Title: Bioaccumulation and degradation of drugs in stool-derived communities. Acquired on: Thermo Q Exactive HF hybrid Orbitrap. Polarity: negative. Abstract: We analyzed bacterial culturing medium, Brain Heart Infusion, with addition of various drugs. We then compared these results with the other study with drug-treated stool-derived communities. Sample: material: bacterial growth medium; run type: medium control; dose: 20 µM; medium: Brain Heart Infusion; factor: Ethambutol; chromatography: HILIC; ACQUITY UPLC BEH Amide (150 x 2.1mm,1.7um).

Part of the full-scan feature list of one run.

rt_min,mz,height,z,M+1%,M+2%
0.53,79.956,1.4e5,-,-,-
0.54,225.124,8.7e5,1,11,-
0.54,255.172,5.4e5,1,20,-
0.54,152.035,5.2e5,-,-,-
0.54,110.024,5.2e5,-,-,-
0.54,177.040,4.0e5,-,-,-
0.54,253.002,3.1e5,-,-,-
0.54,253.119,2.9e5,-,-,-
0.54,340.225,2.9e5,-,-,-
0.54,232.101,2.3e5,-,-,-
0.54,466.160,1.7e5,-,-,-
0.54,369.107,1.5e5,-,-,-
0.54,205.009,1.3e5,-,-,-
0.54,238.108,1.3e6,1,15,-
0.54,228.124,8.3e5,-,-,-
0.54,224.093,5.1e5,-,-,-
0.54,283.130,4.5e5,-,-,-
0.54,512.148,3.8e5,-,-,-
0.54,299.198,2.8e5,-,-,-
0.54,329.233,2.5e5,-,-,-
0.54,254.103,2.3e5,-,-,-
0.54,297.145,2.3e5,-,-,-
0.54,139.006,2.1e5,-,-,-
0.54,157.067,1.9e5,-,-,-
0.54,99.044,1.9e5,-,-,-
0.54,182.045,1.9e5,-,-,-
0.54,203.129,1.8e5,-,-,-
0.54,242.103,1.7e5,-,-,-
0.54,272.000,1.7e5,-,-,-
0.54,123.056,1.6e5,-,-,-
0.54,302.140,1.4e5,-,-,-
0.54,188.986,1.3e5,-,-,-
0.55,271.130,8.5e5,1,16,32
0.55,173.081,6.8e5,-,-,-
0.55,355.128,4.5e5,-,-,-
0.55,214.072,4.2e5,-,-,-
0.55,188.897,3.7e5,-,-,-
0.55,299.919,2.8e5,-,-,-
0.55,143.071,2.5e5,-,-,-
0.55,164.986,2.4e5,-,-,-
0.55,241.156,2.2e5,-,-,-
0.55,190.894,2.2e5,-,-,-
0.55,266.016,2.0e5,-,-,-
0.55,202.929,2.0e5,-,-,-
0.55,385.160,1.9e5,-,-,-
0.55,111.044,1.7e5,-,-,-
0.55,94.029,1.7e5,-,-,-
0.55,109.040,1.6e5,-,-,-
0.55,182.082,1.4e5,-,-,-
0.55,290.104,1.4e5,-,-,-
0.55,355.092,1.3e5,-,-,-
0.56,126.019,8.3e5,-,-,-
0.56,242.013,7.1e5,-,-,-
0.56,330.135,5.5e5,-,-,-
0.56,166.050,3.3e5,-,-,-
0.56,309.146,2.8e5,-,-,-
0.56,292.119,2.0e5,-,-,-
0.56,245.094,1.7e5,-,-,-
0.56,208.061,1.6e5,-,-,-
0.56,274.109,1.6e5,-,-,-
0.56,319.166,1.5e5,-,-,-
0.56,399.176,1.5e5,-,-,-
0.56,272.170,1.4e5,-,-,-
0.56,285.182,9.0e5,1,16,-
0.56,95.024,8.2e5,-,-,-
0.56,250.109,8.1e5,1,17,-
0.56,71.013,3.1e5,-,-,-
0.56,309.125,2.0e5,-,-,-
0.56,329.172,2.0e5,-,-,-
0.56,252.948,1.8e5,-,-,-
0.56,315.099,1.7e5,-,-,-
0.56,392.151,1.6e5,-,-,-
0.56,258.099,1.4e5,-,-,-
0.57,167.034,6.7e5,-,-,-
0.57,153.030,6.7e5,-,-,-
0.57,421.187,2.2e5,-,-,-
0.57,437.291,1.3e5,-,-,-
0.58,216.980,4.8e5,-,-,-
0.58,205.073,4.6e5,-,-,-
0.58,275.140,4.0e5,-,-,-
0.58,185.042,3.7e5,-,-,-
0.58,138.019,2.8e5,-,-,-
0.58,257.984,2.7e5,-,-,-
0.58,341.112,1.8e5,-,-,-
0.58,249.007,1.5e5,-,-,-
0.58,271.167,1.0e6,-,-,-
0.58,273.088,3.8e5,-,-,-
0.58,317.172,2.7e5,-,-,-
0.58,143.051,2.0e5,-,-,-
0.58,278.103,1.5e5,-,-,-
0.58,227.092,1.5e5,-,-,-
0.58,261.125,1.4e5,-,-,-
0.58,275.039,1.4e5,-,-,-
0.59,182.009,7.1e5,-,-,-
0.59,180.981,5.4e5,-,-,-
0.59,279.109,4.2e5,-,-,-
0.59,174.059,4.2e5,-,-,-
0.59,128.071,3.4e5,-,-,-
0.59,377.018,2.4e5,-,-,-
0.59,199.978,2.3e5,-,-,-
0.59,147.044,2.3e5,-,-,-
0.59,333.028,2.2e5,-,-,-
0.59,184.043,1.9e5,-,-,-
0.59,289.156,1.8e5,-,-,-
0.59,179.046,1.6e5,-,-,-
0.59,535.256,1.6e5,-,-,-
0.59,197.022,1.4e5,-,-,-
0.60,382.199,1.5e6,1,22,-
0.60,255.129,1.1e6,-,-,-
0.60,260.970,9.8e5,-,-,-
0.60,229.033,8.8e5,1,9,-
0.60,220.098,8.3e5,1,14,-
0.60,323.099,7.9e5,-,-,-
0.60,78.985,7.4e5,-,-,-
0.60,159.066,4.9e5,-,-,-
0.60,249.153,3.2e5,-,-,-
0.60,207.051,3.2e5,-,-,-
0.60,274.093,3.2e5,-,-,-
0.60,272.093,3.2e5,-,-,-
0.60,199.072,3.0e5,-,-,-
0.60,301.974,2.9e5,-,-,-
0.60,244.029,2.8e5,-,-,-
0.60,334.151,2.4e5,-,-,-
0.60,117.060,2.4e5,-,-,-
0.60,421.162,2.3e5,-,-,-
0.60,345.081,2.1e5,-,-,-
0.60,123.019,2.0e5,-,-,-
0.60,224.056,1.8e5,-,-,-
0.60,250.941,1.7e5,-,-,-
0.60,295.130,1.6e5,-,-,-
0.60,63.961,1.6e5,-,-,-
0.60,301.012,1.6e5,-,-,-
0.60,245.007,1.5e5,-,-,-
0.60,355.020,1.5e5,-,-,-
0.60,289.974,1.4e5,-,-,-
0.60,303.138,1.4e5,-,-,-
0.60,175.097,1.3e5,-,-,-
0.61,305.114,1.5e6,1,17,-
0.61,142.033,1.3e6,-,-,-
0.61,186.023,1.3e6,-,-,-
0.61,257.114,7.8e5,1,18,-
0.61,228.034,5.6e5,-,-,-
0.61,117.033,4.9e5,-,-,-
0.61,303.156,4.4e5,-,-,-
0.61,295.086,4.3e5,-,-,-
0.61,202.072,4.2e5,-,-,-
0.61,108.045,3.0e5,-,-,-
0.61,262.109,2.9e5,-,-,-
0.61,216.124,2.7e5,-,-,-
0.61,451.293,2.7e5,-,-,-
0.61,358.166,2.6e5,-,-,-
0.61,180.030,2.3e5,-,-,-
0.61,227.104,2.0e5,-,-,-
0.61,290.161,1.8e5,-,-,-
0.61,271.109,1.6e5,-,-,-
0.61,170.870,1.6e5,-,-,-
0.61,331.178,1.5e5,-,-,-
0.61,205.035,1.5e5,-,-,-
0.61,237.077,1.5e5,-,-,-
0.61,257.151,1.3e6,1,11,-
0.61,202.965,4.5e5,-,-,-
0.61,171.027,3.9e5,-,-,-
0.61,198.077,3.5e5,-,-,-
0.61,206.997,2.9e5,-,-,-
0.61,339.156,2.8e5,-,-,-
0.61,185.962,2.6e5,-,-,-
0.61,204.070,2.5e5,-,-,-
0.61,283.166,2.5e5,-,-,-
0.61,212.038,2.4e5,-,-,-
0.61,245.097,1.8e5,-,-,-
0.61,264.018,1.8e5,-,-,-
0.61,345.203,1.6e5,-,-,-
0.61,326.209,1.5e5,-,-,-
0.62,241.029,2.6e5,-,-,-
0.62,318.028,1.7e5,-,-,-
0.62,371.144,1.5e5,-,-,-
0.62,286.141,1.5e5,-,-,-
0.62,95.934,1.5e5,-,-,-
0.63,125.024,4.3e5,-,-,-
0.63,288.109,2.6e5,-,-,-
0.63,240.086,2.2e5,-,-,-
0.63,286.091,2.0e5,-,-,-
0.63,445.194,1.9e5,-,-,-
0.64,139.051,8.0e5,-,-,-
0.64,293.097,2.0e5,-,-,-
0.64,257.076,1.9e5,-,-,-
0.64,235.093,3.5e5,-,-,-
0.64,178.965,3.3e5,-,-,-
0.64,349.137,2.7e5,-,-,-
0.64,141.867,1.9e5,-,-,-
0.65,320.146,1.4e6,1,15,-
0.65,144.045,8.0e5,-,-,-
0.65,334.162,5.4e5,1,17,-
0.65,411.131,3.1e5,-,-,-
0.65,352.009,2.7e5,-,-,-
0.65,191.855,2.1e5,-,-,-
0.65,139.039,1.7e5,-,-,-
0.65,172.140,1.6e5,-,-,-
0.65,185.865,1.4e5,-,-,-
0.66,189.858,1.2e6,-,-,-
